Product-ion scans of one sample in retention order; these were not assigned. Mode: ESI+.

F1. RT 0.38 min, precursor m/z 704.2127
1. (145.0497,0.039)
2. (163.0604,0.126)
3. (272.0651,0.018)
4. (325.1126,0.050)
5. (343.1232,0.017)
6. (353.0907,0.043)
7. (362.0970,0.225)
8. (363.1001,0.020)
9. (365.1052,1.000)
10. (366.1102,0.063)

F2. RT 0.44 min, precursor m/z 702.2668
1. (91.0394,0.059)
2. (145.0490,0.242)
3. (163.0598,0.632)
4. (281.0679,0.069)
5. (325.1132,0.225)
6. (343.1237,0.084)
7. (353.0901,0.194)
8. (362.0963,1.000)
9. (363.0979,0.055)
10. (365.1042,0.176)

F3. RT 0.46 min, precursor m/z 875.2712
1. (272.0622,0.015)
2. (281.0651,0.011)
3. (353.0906,0.047)
4. (354.0936,0.015)
5. (362.0969,1.000)
6. (363.0997,0.085)
7. (364.0915,0.029)
8. (533.1541,0.140)
9. (533.6570,0.072)
10. (534.1519,0.017)

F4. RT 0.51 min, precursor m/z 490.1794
1. (97.0272,0.081)
2. (129.0574,0.149)
3. (130.0512,0.722)
4. (132.0836,0.093)
5. (145.0498,0.135)
6. (147.0768,0.082)
7. (148.0592,1.000)
8. (279.0481,0.099)
9. (310.1281,0.144)
10. (320.0924,0.103)

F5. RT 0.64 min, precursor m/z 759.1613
1. (261.0327,0.139)
2. (279.0416,0.277)
3. (321.0466,0.554)
4. (417.0472,0.111)
5. (419.0383,0.119)
6. (435.0538,0.182)
7. (436.0536,0.139)
8. (437.0543,0.190)
9. (483.1017,1.000)
10. (603.1503,0.336)

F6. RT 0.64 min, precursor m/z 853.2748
1. (138.0559,0.059)
2. (168.0674,0.153)
3. (186.0793,0.057)
4. (204.0851,0.227)
5. (205.0898,0.089)
6. (335.0638,0.060)
7. (365.1057,0.202)
8. (366.1434,0.163)
9. (511.1636,1.000)
10. (512.1679,0.189)

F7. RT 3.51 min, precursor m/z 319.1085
1. (131.0042,0.151)
2. (149.0135,0.127)
3. (189.0435,0.208)
4. (209.0518,0.355)
5. (227.0588,0.583)
6. (245.0704,1.000)
7. (263.0811,0.790)
8. (264.0909,0.118)
9. (273.0440,0.081)
10. (281.0959,0.092)

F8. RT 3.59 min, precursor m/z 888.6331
1. (120.0792,0.148)
2. (183.1489,0.408)
3. (191.1181,0.068)
4. (211.1456,0.398)
5. (219.1153,0.117)
6. (231.1002,0.077)
7. (286.1774,1.000)
8. (287.1816,0.189)
9. (653.3268,0.072)
10. (680.3220,0.081)

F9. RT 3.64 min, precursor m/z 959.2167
1. (183.1478,0.242)
2. (189.1250,0.045)
3. (211.1452,0.291)
4. (212.1440,0.039)
5. (286.1753,1.000)
6. (287.1794,0.182)
7. (385.2431,0.042)
8. (858.4049,0.051)
9. (858.9005,0.043)
10. (888.4243,0.036)

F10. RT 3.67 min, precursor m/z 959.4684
1. (86.0972,0.083)
2. (183.1513,0.229)
3. (184.1503,0.077)
4. (189.1211,0.120)
5. (211.1430,0.201)
6. (286.1753,1.000)
7. (287.1840,0.090)
8. (288.1740,0.086)
9. (385.2442,0.076)
10. (859.4020,0.127)

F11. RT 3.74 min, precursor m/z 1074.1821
1. (183.1484,0.212)
2. (211.1444,0.256)
3. (286.1771,1.000)
4. (287.1760,0.135)
5. (385.2457,0.181)
6. (845.7129,0.116)
7. (902.0706,0.074)
8. (978.7752,0.094)
9. (979.1256,0.136)
10. (979.4632,0.081)

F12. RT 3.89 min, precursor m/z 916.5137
1. (198.1255,0.144)
2. (226.1186,0.368)
3. (310.1374,0.114)
4. (327.1714,0.120)
5. (345.1759,1.000)
6. (346.1818,0.287)
7. (436.2655,0.173)
8. (555.3102,0.148)
9. (598.2927,0.118)
10. (697.3829,0.171)

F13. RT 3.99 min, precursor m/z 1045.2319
1. (243.1087,1.000)
2. (280.1648,0.469)
3. (372.1483,0.864)
4. (426.2312,0.508)
5. (485.2354,0.645)
6. (572.3276,0.448)
7. (598.3198,0.466)
8. (782.9053,0.446)
9. (784.9407,0.503)
10. (862.4848,0.570)

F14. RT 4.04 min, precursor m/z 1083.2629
1. (230.1137,0.882)
2. (298.1773,0.557)
3. (426.2350,1.000)
4. (598.3196,0.548)
5. (666.3574,0.637)
6. (701.3765,0.603)
7. (784.9442,0.661)
8. (785.4410,0.904)
9. (839.9487,0.847)
10. (862.4716,0.794)

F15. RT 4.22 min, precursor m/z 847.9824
1. (115.0902,0.163)
2. (183.1480,0.265)
3. (199.1806,0.224)
4. (226.1183,0.652)
5. (323.1671,0.360)
6. (355.2356,0.254)
7. (438.2343,1.000)
8. (439.2309,0.178)
9. (721.4139,0.208)
10. (824.4717,0.170)

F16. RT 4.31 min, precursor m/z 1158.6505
1. (199.1800,0.813)
2. (227.1750,1.000)
3. (415.2541,0.283)
4. (426.2367,0.431)
5. (785.4442,0.273)
6. (785.9490,0.254)
7. (862.4811,0.374)
8. (1143.6515,0.512)
9. (1144.6467,0.388)
10. (1158.6610,0.521)

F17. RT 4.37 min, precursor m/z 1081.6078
1. (169.1339,0.535)
2. (390.2294,0.665)
3. (425.7495,1.000)
4. (426.2362,0.770)
5. (455.2762,0.628)
6. (482.2911,0.625)
7. (572.3341,0.646)
8. (729.4005,0.454)
9. (784.9373,0.499)
10. (862.4679,0.632)

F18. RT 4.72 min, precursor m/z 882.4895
1. (110.0725,0.288)
2. (166.0850,1.000)
3. (183.1485,0.343)
4. (197.1284,0.314)
5. (211.1445,0.265)
6. (226.1196,0.509)
7. (230.0837,0.210)
8. (247.1120,0.428)
9. (310.2138,0.191)
10. (507.2203,0.234)

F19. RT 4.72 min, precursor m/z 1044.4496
1. (169.1329,0.344)
2. (183.1493,0.469)
3. (185.1286,0.445)
4. (226.1176,0.897)
5. (323.1680,0.351)
6. (354.1772,1.000)
7. (572.3286,0.343)
8. (620.3722,0.325)
9. (862.4825,0.379)
10. (890.0169,0.319)

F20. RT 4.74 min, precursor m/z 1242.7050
1. (183.1492,0.486)
2. (226.1178,0.919)
3. (354.1739,0.428)
4. (436.2553,0.571)
5. (511.2905,0.368)
6. (572.3290,0.628)
7. (600.3204,1.000)
8. (862.4792,0.419)
9. (1143.6597,0.689)
10. (1144.6556,0.448)

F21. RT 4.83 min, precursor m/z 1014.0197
1. (183.1487,0.388)
2. (211.1425,0.289)
3. (226.1184,1.000)
4. (323.1701,0.408)
5. (327.1665,0.252)
6. (354.1781,0.385)
7. (355.2324,0.294)
8. (436.2553,0.388)
9. (511.2896,0.305)
10. (624.3712,0.325)

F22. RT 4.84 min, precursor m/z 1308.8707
1. (183.1490,0.377)
2. (226.1183,1.000)
3. (354.1779,0.654)
4. (355.2360,0.426)
5. (436.2537,0.367)
6. (511.2906,0.403)
7. (624.3710,0.394)
8. (862.4779,0.378)
9. (1051.5991,0.694)
10. (1143.6504,0.502)

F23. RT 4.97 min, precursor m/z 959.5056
1. (183.1490,0.370)
2. (211.1440,0.266)
3. (226.1182,1.000)
4. (226.1555,0.149)
5. (227.1059,0.143)
6. (282.1808,0.147)
7. (323.1673,0.266)
8. (354.1753,0.209)
9. (436.2531,0.167)
10. (629.3199,0.199)

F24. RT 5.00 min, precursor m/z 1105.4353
1. (136.0744,0.306)
2. (183.1506,0.360)
3. (204.0854,0.223)
4. (211.1431,0.534)
5. (226.1182,1.000)
6. (226.1574,0.341)
7. (324.2242,0.280)
8. (367.2336,0.233)
9. (410.2389,0.254)
10. (436.2578,0.240)

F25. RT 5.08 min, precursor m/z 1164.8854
1. (183.1514,0.361)
2. (211.1438,0.454)
3. (226.1181,1.000)
4. (323.1728,0.388)
5. (327.1750,0.276)
6. (345.1783,0.504)
7. (436.2550,0.707)
8. (448.2221,0.244)
9. (598.2999,0.358)
10. (624.3632,0.308)

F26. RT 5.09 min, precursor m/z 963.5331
1. (120.0795,0.160)
2. (169.1328,0.132)
3. (183.1496,0.349)
4. (211.1443,0.361)
5. (217.1366,0.141)
6. (226.1192,1.000)
7. (309.1601,0.142)
8. (323.1696,0.201)
9. (453.2455,0.156)
10. (624.3653,0.142)

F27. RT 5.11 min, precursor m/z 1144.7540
1. (183.1484,0.374)
2. (203.1192,0.203)
3. (211.1408,0.309)
4. (226.1182,1.000)
5. (257.1213,0.166)
6. (323.1711,0.248)
7. (436.2513,0.253)
8. (507.2247,0.154)
9. (511.2820,0.162)
10. (624.3759,0.160)

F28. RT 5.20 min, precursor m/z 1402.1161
1. (211.1419,0.316)
2. (226.1181,1.000)
3. (310.2102,0.263)
4. (339.2000,0.266)
5. (408.2690,0.244)
6. (438.3029,0.289)
7. (511.2813,0.367)
8. (598.2960,0.304)
9. (624.3639,0.245)
10. (755.4440,0.325)

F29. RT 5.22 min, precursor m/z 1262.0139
1. (183.1489,0.286)
2. (203.1212,0.309)
3. (211.1431,0.533)
4. (226.1177,1.000)
5. (323.1682,0.360)
6. (327.1653,0.406)
7. (511.2876,0.316)
8. (598.3009,0.288)
9. (862.4779,0.293)
10. (1060.6080,0.325)

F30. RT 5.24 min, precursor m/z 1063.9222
1. (183.1479,0.603)
2. (198.1233,0.350)
3. (203.1210,0.400)
4. (211.1445,0.616)
5. (226.1168,1.000)
6. (226.1530,0.388)
7. (323.1743,0.478)
8. (354.1725,0.409)
9. (598.3061,0.490)
10. (624.3751,0.435)

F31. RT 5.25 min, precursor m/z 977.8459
1. (169.1347,0.302)
2. (183.1495,0.334)
3. (198.1285,0.341)
4. (203.1220,0.286)
5. (211.1413,0.280)
6. (226.1199,1.000)
7. (245.1288,0.224)
8. (323.1698,0.322)
9. (511.2849,0.205)
10. (624.3644,0.184)

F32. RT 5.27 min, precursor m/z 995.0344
1. (183.1477,0.400)
2. (211.1455,0.382)
3. (226.1189,1.000)
4. (227.1211,0.292)
5. (323.1718,0.287)
6. (354.1745,0.213)
7. (410.2422,0.181)
8. (436.2581,0.261)
9. (453.2442,0.273)
10. (624.3741,0.221)

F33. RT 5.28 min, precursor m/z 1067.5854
1. (183.1481,0.474)
2. (197.1267,0.179)
3. (211.1425,0.272)
4. (226.1191,1.000)
5. (227.1226,0.261)
6. (268.1629,0.247)
7. (354.1799,0.291)
8. (436.2570,0.231)
9. (566.3301,0.181)
10. (697.3671,0.196)

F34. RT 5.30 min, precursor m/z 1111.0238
1. (183.1493,0.518)
2. (211.1448,0.533)
3. (226.1191,1.000)
4. (233.1293,0.279)
5. (268.1666,0.315)
6. (323.1701,0.365)
7. (354.1777,0.316)
8. (367.2339,0.329)
9. (436.2560,0.445)
10. (578.3190,0.255)

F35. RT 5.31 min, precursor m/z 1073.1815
1. (169.1311,0.307)
2. (183.1479,0.512)
3. (198.1216,0.249)
4. (211.1442,0.514)
5. (226.1194,1.000)
6. (226.1528,0.282)
7. (323.1729,0.280)
8. (367.2344,0.235)
9. (436.2524,0.326)
10. (453.2489,0.218)

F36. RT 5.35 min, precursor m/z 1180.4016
1. (183.1473,0.169)
2. (197.1274,0.192)
3. (198.1197,0.174)
4. (226.1185,1.000)
5. (268.1696,0.159)
6. (318.1464,0.161)
7. (340.1615,0.191)
8. (436.2530,0.275)
9. (624.3753,0.195)
10. (729.4007,0.153)

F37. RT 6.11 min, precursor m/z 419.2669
1. (211.0991,0.095)
2. (229.1114,0.178)
3. (247.1209,0.553)
4. (248.1239,0.031)
5. (265.1313,1.000)
6. (266.1346,0.096)
7. (267.1342,0.019)
8. (283.1427,0.125)
9. (401.2567,0.020)
10. (419.2679,0.035)

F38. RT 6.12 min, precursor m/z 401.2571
1. (211.1009,0.130)
2. (229.1098,0.109)
3. (230.1158,0.034)
4. (247.1218,0.529)
5. (249.1541,0.077)
6. (265.1317,1.000)
7. (266.1367,0.076)
8. (267.1408,0.050)
9. (283.1400,0.099)
10. (288.1491,0.031)

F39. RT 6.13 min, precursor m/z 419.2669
1. (211.1008,0.113)
2. (229.1121,0.246)
3. (230.1128,0.022)
4. (247.1210,0.641)
5. (248.1264,0.072)
6. (265.1319,1.000)
7. (266.1346,0.147)
8. (283.1424,0.145)
9. (401.2633,0.040)
10. (419.2702,0.022)

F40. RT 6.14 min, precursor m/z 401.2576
1. (149.0117,0.033)
2. (211.0987,0.148)
3. (213.2122,0.044)
4. (229.1103,0.261)
5. (231.0915,0.048)
6. (247.1219,0.551)
7. (249.1500,0.050)
8. (265.1314,1.000)
9. (266.1344,0.102)
10. (283.1434,0.103)

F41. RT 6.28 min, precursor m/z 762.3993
1. (122.0598,0.158)
2. (152.0702,0.302)
3. (184.0732,0.118)
4. (220.0383,0.154)
5. (276.0612,0.246)
6. (516.3099,1.000)
7. (517.3114,0.305)
8. (518.3152,0.106)
9. (546.3152,0.178)
10. (547.3107,0.123)

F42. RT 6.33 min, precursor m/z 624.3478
1. (337.2740,0.078)
2. (393.9750,0.032)
3. (413.9761,0.024)
4. (455.9883,0.036)
5. (475.9881,0.038)
6. (477.9897,0.059)
7. (540.0033,0.152)
8. (541.0061,0.024)
9. (558.0195,0.054)
10. (622.0283,1.000)

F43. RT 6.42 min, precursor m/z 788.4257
1. (140.0676,0.092)
2. (152.0668,0.153)
3. (184.0736,0.172)
4. (188.0899,0.098)
5. (276.0597,0.129)
6. (464.3087,0.113)
7. (542.3210,1.000)
8. (543.3281,0.231)
9. (572.3354,0.135)
10. (573.3376,0.117)

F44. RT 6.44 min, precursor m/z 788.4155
1. (184.0734,0.311)
2. (188.0926,0.310)
3. (220.0354,0.193)
4. (275.1529,0.300)
5. (276.0601,0.260)
6. (511.3252,0.296)
7. (542.3260,1.000)
8. (543.3386,0.257)
9. (603.5182,0.253)
10. (604.5405,0.176)

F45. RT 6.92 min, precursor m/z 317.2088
1. (86.9600,0.040)
2. (149.0175,0.046)
3. (239.1333,0.121)
4. (254.0889,0.045)
5. (257.1414,0.304)
6. (275.1517,1.000)
7. (276.1586,0.103)
8. (293.1633,0.251)
9. (294.1628,0.060)
10. (311.1752,0.060)

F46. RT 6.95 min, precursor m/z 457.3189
1. (239.1305,0.143)
2. (240.1328,0.026)
3. (257.1420,0.252)
4. (258.1499,0.027)
5. (275.1523,1.000)
6. (276.1555,0.151)
7. (277.1860,0.043)
8. (293.1633,0.490)
9. (294.1667,0.062)
10. (311.1733,0.048)

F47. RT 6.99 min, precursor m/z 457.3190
1. (239.1323,0.140)
2. (240.1384,0.028)
3. (257.1413,0.225)
4. (275.1535,1.000)
5. (276.1552,0.081)
6. (277.1840,0.068)
7. (293.1628,0.369)
8. (294.1671,0.031)
9. (311.1752,0.073)
10. (316.1788,0.017)

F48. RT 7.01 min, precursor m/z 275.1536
1. (146.9988,0.021)
2. (165.0085,0.041)
3. (167.0286,0.021)
4. (183.0787,0.022)
5. (239.1311,0.227)
6. (240.1372,0.042)
7. (257.1415,0.385)
8. (258.1439,0.036)
9. (272.0137,0.024)
10. (275.1541,1.000)

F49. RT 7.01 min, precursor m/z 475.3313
1. (239.1329,0.123)
2. (257.1399,0.218)
3. (258.1457,0.057)
4. (275.1535,1.000)
5. (276.1573,0.177)
6. (293.1656,0.514)
7. (294.1731,0.057)
8. (295.1800,0.034)
9. (298.1709,0.028)
10. (311.1714,0.097)

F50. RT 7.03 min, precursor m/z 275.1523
1. (84.9614,0.029)
2. (151.0266,0.031)
3. (185.0154,0.021)
4. (205.0760,0.027)
5. (223.1567,0.024)
6. (239.1328,0.235)
7. (240.1368,0.053)
8. (257.1446,0.280)
9. (258.1454,0.028)
10. (275.1528,1.000)

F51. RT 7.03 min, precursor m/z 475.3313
1. (239.1336,0.169)
2. (240.1340,0.037)
3. (257.1446,0.185)
4. (275.1519,1.000)
5. (275.2694,0.075)
6. (276.1518,0.112)
7. (293.1625,0.611)
8. (294.1667,0.080)
9. (295.1595,0.048)
10. (311.1723,0.057)

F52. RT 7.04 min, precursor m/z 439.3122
1. (101.0606,0.054)
2. (178.0008,0.049)
3. (239.1356,0.084)
4. (240.1353,0.064)
5. (257.1416,0.310)
6. (275.1538,1.000)
7. (276.1571,0.168)
8. (293.1686,0.340)
9. (294.1617,0.048)
10. (311.1751,0.057)

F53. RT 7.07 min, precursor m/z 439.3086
1. (205.0830,0.043)
2. (219.2018,0.045)
3. (223.0574,0.039)
4. (239.1303,0.115)
5. (257.1498,0.134)
6. (275.1538,1.000)
7. (276.1558,0.100)
8. (293.1634,0.404)
9. (294.1670,0.067)
10. (311.1725,0.042)

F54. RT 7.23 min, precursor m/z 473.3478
1. (131.0020,0.188)
2. (167.0221,0.380)
3. (217.1254,0.354)
4. (223.0496,0.500)
5. (285.1718,0.361)
6. (303.1846,1.000)
7. (321.1960,0.338)
8. (322.2266,0.333)
9. (359.2098,0.607)
10. (377.2195,0.341)

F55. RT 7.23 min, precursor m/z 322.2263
1. (109.1019,0.123)
2. (131.0005,0.396)
3. (149.0134,0.324)
4. (167.0220,0.423)
5. (223.0452,0.146)
6. (267.1644,0.374)
7. (285.1715,0.583)
8. (285.2457,0.157)
9. (303.1822,1.000)
10. (304.1865,0.116)

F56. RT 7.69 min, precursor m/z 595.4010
1. (301.2039,0.035)
2. (317.1782,0.737)
3. (318.1821,0.148)
4. (319.1789,0.014)
5. (319.2124,0.010)
6. (335.1884,1.000)
7. (335.2882,0.011)
8. (336.1919,0.177)
9. (337.1957,0.032)
10. (353.2004,0.013)

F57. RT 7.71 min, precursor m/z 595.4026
1. (301.2020,0.048)
2. (317.1786,0.800)
3. (318.1844,0.139)
4. (319.1819,0.024)
5. (319.2119,0.022)
6. (335.1889,1.000)
7. (336.1944,0.251)
8. (337.1938,0.042)
9. (353.2032,0.037)
10. (358.2015,0.025)

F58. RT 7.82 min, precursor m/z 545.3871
1. (140.0657,0.064)
2. (211.0843,0.060)
3. (286.8347,0.059)
4. (317.1781,0.745)
5. (318.1794,0.142)
6. (319.1845,0.075)
7. (335.1905,1.000)
8. (336.1931,0.295)
9. (413.1700,0.057)
10. (483.1418,0.071)

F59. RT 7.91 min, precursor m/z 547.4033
1. (124.9939,0.036)
2. (293.1757,0.223)
3. (294.1818,0.082)
4. (311.1885,1.000)
5. (312.1877,0.067)
6. (329.2008,0.750)
7. (330.2024,0.248)
8. (331.2180,0.047)
9. (405.2178,0.035)
10. (506.3538,0.043)

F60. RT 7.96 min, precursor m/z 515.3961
1. (131.0009,0.198)
2. (223.0504,0.739)
3. (231.1446,0.404)
4. (295.1940,0.216)
5. (313.2044,0.268)
6. (331.2162,1.000)
7. (349.2268,0.229)
8. (350.2585,0.609)
9. (387.2422,0.344)
10. (405.2496,0.232)

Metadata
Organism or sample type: Homo sapiens
MS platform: maXis
Method: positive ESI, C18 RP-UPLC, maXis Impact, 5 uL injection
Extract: methanol-water (4:1)
Clinical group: healthy
Material: breast milk
Repository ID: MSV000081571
